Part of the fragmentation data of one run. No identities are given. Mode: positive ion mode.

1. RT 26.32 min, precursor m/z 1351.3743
147.0656 ... 25%; 149.0449 ... 68%; 207.0328 ... 25%; 221.0846 ... 100%; 225.0431 ... 56%; 239.0949 ... 22%; 266.9991 ... 23%; 281.0515 ... 81%; 282.0520 ... 19%; 285.0103 ... 37%; 299.0614 ... 50%; 300.0621 ... 18%; 341.0180 ... 59%; 342.0191 ... 22%; 355.0700 ... 56%; 356.0698 ... 18%; 359.0286 ... 36%; 400.9854 ... 19%

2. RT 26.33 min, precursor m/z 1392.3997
341.1631 ... 31%; 354.9471 ... 41%; 369.1429 ... 26%; 721.4056 ... 40%; 1057.0160 ... 29%; 1075.9695 ... 36%; 1277.4849 ... 43%; 1304.8394 ... 33%; 1320.7272 ... 28%; 1326.9423 ... 27%; 1333.1985 ... 84%; 1337.6071 ... 29%; 1343.9229 ... 57%; 1358.0328 ... 49%; 1375.0688 ... 100%; 1375.9062 ... 69%; 1376.7238 ... 63%; 1377.9135 ... 49%

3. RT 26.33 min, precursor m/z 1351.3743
147.0660 ... 24%; 149.0451 ... 69%; 207.0326 ... 31%; 221.0846 ... 100%; 225.0432 ... 75%; 239.0953 ... 26%; 266.9998 ... 30%; 281.0514 ... 85%; 282.0523 ... 24%; 285.0102 ... 40%; 299.0621 ... 56%; 341.0187 ... 73%; 342.0188 ... 18%; 355.0703 ... 72%; 356.0715 ... 22%; 359.0295 ... 47%; 400.9856 ... 28%; 415.0363 ... 26%

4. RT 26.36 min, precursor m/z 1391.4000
957.2494 ... 30%; 1097.7367 ... 46%; 1146.6049 ... 42%; 1258.9646 ... 19%; 1326.8933 ... 31%; 1330.0068 ... 31%; 1348.3625 ... 21%; 1371.2100 ... 100%; 1374.2852 ... 41%; 1375.1108 ... 50%

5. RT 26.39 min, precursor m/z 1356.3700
283.0776 ... 19%; 341.0089 ... 36%; 342.0647 ... 25%; 343.0064 ... 40%; 344.0018 ... 19%; 355.0295 ... 56%; 356.0409 ... 40%; 357.0867 ... 73%; 358.1288 ... 33%; 359.1839 ... 28%; 429.0642 ... 52%; 430.0848 ... 42%; 431.0232 ... 100%; 432.0021 ... 48%; 433.1741 ... 34%; 505.2099 ... 51%; 506.1036 ... 31%; 1339.0586 ... 29%

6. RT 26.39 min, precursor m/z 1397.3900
1162.8370 ... 57%; 1334.1875 ... 47%; 1335.3846 ... 65%; 1336.7177 ... 36%; 1339.3711 ... 51%; 1354.2296 ... 90%; 1360.8843 ... 100%; 1374.4170 ... 64%; 1379.1270 ... 33%; 1380.1332 ... 99%; 1381.9847 ... 16%

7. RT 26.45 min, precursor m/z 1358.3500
343.0651 ... 60%; 355.1337 ... 58%; 357.1547 ... 96%; 359.1106 ... 64%; 429.1116 ... 45%; 430.1003 ... 61%; 431.1522 ... 100%; 432.1440 ... 76%; 505.1638 ... 50%; 506.2408 ... 58%; 1340.1976 ... 45%; 1341.2391 ... 56%

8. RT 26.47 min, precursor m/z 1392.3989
948.7549 ... 15%; 988.4998 ... 60%; 1278.3597 ... 23%; 1349.4659 ... 17%; 1364.5403 ... 43%; 1367.2848 ... 22%; 1371.2539 ... 10%; 1375.1013 ... 72%; 1375.9684 ... 74%; 1376.8236 ... 100%

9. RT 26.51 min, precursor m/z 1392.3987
1223.3678 ... 25%; 1328.2002 ... 73%; 1331.1577 ... 30%; 1336.2178 ... 43%; 1338.6643 ... 21%; 1340.5417 ... 36%; 1342.1979 ... 21%; 1346.1849 ... 24%; 1348.1908 ... 48%; 1351.1088 ... 42%; 1359.1145 ... 39%; 1362.8004 ... 17%; 1374.1653 ... 20%; 1375.0017 ... 87%; 1376.0067 ... 100%; 1376.7191 ... 25%; 1384.5303 ... 51%; 1389.5735 ... 43%

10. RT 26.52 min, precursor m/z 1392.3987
974.6577 ... 7%; 1047.1061 ... 10%; 1125.8411 ... 6%; 1243.1542 ... 18%; 1259.9458 ... 13%; 1297.4835 ... 15%; 1327.6207 ... 21%; 1331.8683 ... 7%; 1334.3206 ... 10%; 1336.5497 ... 10%; 1338.7052 ... 8%; 1341.2267 ... 7%; 1346.8789 ... 10%; 1371.9668 ... 5%; 1374.0444 ... 5%; 1374.9878 ... 100%

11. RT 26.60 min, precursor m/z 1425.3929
324.9939 ... 20%; 326.9834 ... 10%; 340.9936 ... 34%; 342.1186 ... 16%; 343.1266 ... 9%; 355.0693 ... 85%; 356.0658 ... 33%; 357.0228 ... 13%; 359.0217 ... 6%; 415.1125 ... 6%; 429.0915 ... 100%; 430.1144 ... 55%; 431.1114 ... 27%; 503.1032 ... 52%; 504.1213 ... 27%; 505.1788 ... 17%; 1393.1655 ... 6%; 1409.3979 ... 7%

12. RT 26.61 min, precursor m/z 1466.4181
369.1480 ... 53%; 1383.1794 ... 52%; 1413.9458 ... 100%; 1431.2640 ... 34%; 1449.3455 ... 39%; 1450.3932 ... 81%

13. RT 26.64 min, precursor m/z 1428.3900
324.9634 ... 21%; 326.1034 ... 16%; 327.0991 ... 16%; 340.9765 ... 52%; 342.0591 ... 20%; 342.9847 ... 33%; 355.0381 ... 87%; 356.1145 ... 38%; 357.1305 ... 44%; 358.9786 ... 22%; 429.0558 ... 100%; 430.0559 ... 76%; 431.0782 ... 76%; 432.1440 ... 48%; 503.0243 ... 36%; 504.0891 ... 52%; 505.0975 ... 45%; 506.0833 ... 22%

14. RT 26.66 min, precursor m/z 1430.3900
149.0449 ... 92%; 206.1246 ... 66%; 221.0842 ... 100%; 222.0901 ... 65%; 281.0488 ... 71%; 282.0512 ... 84%; 283.0498 ... 92%; 300.8120 ... 63%; 544.1549 ... 69%; 562.5132 ... 62%; 589.0953 ... 83%; 649.1862 ... 62%; 1063.9160 ... 64%; 1117.6091 ... 66%; 1318.3921 ... 67%; 1389.4336 ... 66%; 1400.2903 ... 70%; 1412.6233 ... 64%

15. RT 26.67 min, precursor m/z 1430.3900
327.0723 ... 2%; 340.9908 ... 2%; 343.0628 ... 5%; 355.1404 ... 6%; 356.1265 ... 6%; 357.1206 ... 8%; 358.1121 ... 5%; 359.0819 ... 3%; 429.0238 ... 5%; 430.0649 ... 6%; 431.1420 ... 10%; 432.1118 ... 4%; 433.1328 ... 3%; 503.1024 ... 3%; 504.1030 ... 3%; 505.1763 ... 3%; 506.1926 ... 4%; 1430.3761 ... 100%

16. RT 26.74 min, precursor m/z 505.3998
221.0917 ... 20%; 222.1187 ... 13%; 223.0627 ... 10%; 253.0429 ... 35%; 267.0659 ... 12%; 281.0046 ... 77%; 281.9659 ... 46%; 283.0255 ... 100%; 284.0203 ... 10%; 299.1766 ... 13%; 301.0533 ... 26%; 343.1045 ... 22%; 417.0793 ... 58%; 445.0728 ... 14%; 447.1570 ... 27%; 487.3110 ... 50%; 488.3340 ... 36%; 497.0462 ... 53%

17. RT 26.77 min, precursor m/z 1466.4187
805.5237 ... 50%; 955.7793 ... 30%; 1192.6779 ... 16%; 1230.3140 ... 38%; 1271.0591 ... 14%; 1307.0438 ... 27%; 1322.5140 ... 91%; 1352.8451 ... 29%; 1403.7889 ... 46%; 1404.9263 ... 25%; 1409.1996 ... 23%; 1414.6248 ... 46%; 1431.0935 ... 81%; 1435.7603 ... 36%; 1448.9728 ... 76%; 1450.2952 ... 56%; 1451.4073 ... 100%; 1452.0382 ... 26%

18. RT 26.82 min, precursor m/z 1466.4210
323.2543 ... 6%; 1019.0249 ... 3%; 1169.1388 ... 4%; 1210.0479 ... 6%; 1349.8846 ... 4%; 1351.0050 ... 5%; 1382.0265 ... 6%; 1407.3666 ... 6%; 1409.2494 ... 6%; 1412.1935 ... 4%; 1430.4861 ... 4%; 1432.2136 ... 4%; 1445.6316 ... 6%; 1449.7266 ... 25%; 1450.8451 ... 13%; 1455.5673 ... 8%; 1458.4824 ... 6%; 1466.4390 ... 100%

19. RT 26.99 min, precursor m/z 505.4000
221.1208 ... 23%; 223.1120 ... 44%; 252.9965 ... 67%; 281.1955 ... 58%; 282.1591 ... 27%; 283.0864 ... 76%; 301.0869 ... 18%; 344.0510 ... 15%; 373.2965 ... 15%; 399.8631 ... 15%; 417.0406 ... 67%; 429.4533 ... 24%; 445.0805 ... 33%; 447.2751 ... 57%; 449.4516 ... 15%; 487.3171 ... 100%; 488.2962 ... 27%; 496.9961 ... 58%

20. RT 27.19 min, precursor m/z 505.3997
193.1425 ... 16%; 221.1004 ... 14%; 253.1481 ... 83%; 267.1048 ... 17%; 269.1880 ... 24%; 271.1004 ... 17%; 281.1361 ... 69%; 282.1407 ... 47%; 283.1291 ... 100%; 301.0610 ... 27%; 343.0557 ... 15%; 417.0857 ... 48%; 445.4026 ... 35%; 447.2045 ... 60%; 461.2905 ... 17%; 487.3951 ... 85%; 488.2768 ... 94%; 497.0355 ... 73%

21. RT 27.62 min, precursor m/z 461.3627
83.1084 ... 9%; 99.1188 ... 44%; 113.0725 ... 8%; 141.0870 ... 84%; 149.0745 ... 10%; 155.1251 ... 67%; 167.0741 ... 2%; 289.1702 ... 100%; 303.1905 ... 85%; 307.1693 ... 37%; 321.1872 ... 27%; 401.1667 ... 4%; 403.1583 ... 4%; 425.3072 ... 2%; 443.2704 ... 10%; 444.2172 ... 2%

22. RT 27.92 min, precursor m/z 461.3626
85.0808 ... 44%; 99.0801 ... 47%; 141.0990 ... 89%; 149.0040 ... 10%; 155.1451 ... 69%; 167.1186 ... 3%; 289.1574 ... 98%; 301.0557 ... 2%; 303.1238 ... 100%; 307.1587 ... 41%; 321.1949 ... 33%; 401.3066 ... 5%; 403.2213 ... 4%; 443.3650 ... 7%; 461.3624 ... 12%

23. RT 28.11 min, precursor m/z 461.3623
83.1038 ... 7%; 99.1117 ... 38%; 141.1316 ... 75%; 149.1012 ... 10%; 155.1585 ... 57%; 289.0902 ... 100%; 301.3094 ... 2%; 302.6734 ... 11%; 303.2920 ... 64%; 307.1874 ... 35%; 321.2438 ... 27%; 401.2324 ... 2%; 403.2317 ... 4%; 443.4200 ... 7%

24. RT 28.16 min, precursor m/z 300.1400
147.0916 ... 3%; 168.1210 ... 2%; 177.0177 ... 1%; 188.9637 ... 2%; 229.1720 ... 2%; 232.1094 ... 1%; 237.1211 ... 2%; 240.0241 ... 6%; 241.1647 ... 1%; 242.2468 ... 1%; 243.2638 ... 2%; 244.1711 ... 2%; 245.0426 ... 7%; 258.1783 ... 1%; 269.2730 ... 2%; 282.2194 ... 25%; 283.1519 ... 27%; 300.1382 ... 100%

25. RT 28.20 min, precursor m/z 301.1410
106.0646 ... 100%

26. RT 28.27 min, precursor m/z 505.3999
253.0678 ... 47%; 268.1722 ... 17%; 268.9746 ... 20%; 299.1023 ... 18%; 388.1758 ... 16%; 411.3957 ... 16%; 420.2968 ... 28%; 437.2641 ... 17%; 445.4745 ... 22%; 447.0674 ... 69%; 462.4461 ... 13%; 467.5224 ... 16%; 469.5398 ... 27%; 470.4224 ... 18%; 478.5667 ... 12%; 487.3948 ... 96%; 488.4800 ... 36%; 497.1507 ... 100%

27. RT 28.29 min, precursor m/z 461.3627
85.1158 ... 45%; 99.0778 ... 44%; 113.1125 ... 8%; 141.0814 ... 84%; 149.0267 ... 9%; 155.1634 ... 58%; 167.0749 ... 3%; 287.0125 ... 3%; 289.0892 ... 100%; 303.0999 ... 90%; 307.1383 ... 37%; 321.2045 ... 33%; 401.2565 ... 6%; 403.1259 ... 7%; 443.3094 ... 6%; 444.2860 ... 4%

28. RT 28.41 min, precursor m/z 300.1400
106.1100 ... 9%; 155.1749 ... 10%; 205.1707 ... 8%; 207.2519 ... 9%; 212.0240 ... 5%; 237.0217 ... 7%; 240.0687 ... 23%; 241.9585 ... 8%; 254.2614 ... 3%; 258.1698 ... 14%; 259.1967 ... 6%; 259.9750 ... 7%; 282.2822 ... 68%; 283.3390 ... 100%

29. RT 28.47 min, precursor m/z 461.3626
83.0958 ... 7%; 99.0809 ... 49%; 113.0908 ... 7%; 141.1096 ... 85%; 149.0592 ... 11%; 155.1056 ... 68%; 167.0432 ... 4%; 289.1089 ... 100%; 301.3309 ... 2%; 303.0966 ... 97%; 307.1129 ... 40%; 321.1706 ... 35%; 376.0288 ... 3%; 401.2842 ... 6%; 403.1985 ... 6%; 443.2677 ... 8%; 444.2168 ... 3%; 452.9269 ... 2%

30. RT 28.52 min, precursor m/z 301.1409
301.0767 ... 1%; 301.1456 ... 100%; 301.2025 ... 1%

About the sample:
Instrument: LTQ Velos ETD
Run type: blank
Method: LC-MS/MS lipidomics, positive mode
Study: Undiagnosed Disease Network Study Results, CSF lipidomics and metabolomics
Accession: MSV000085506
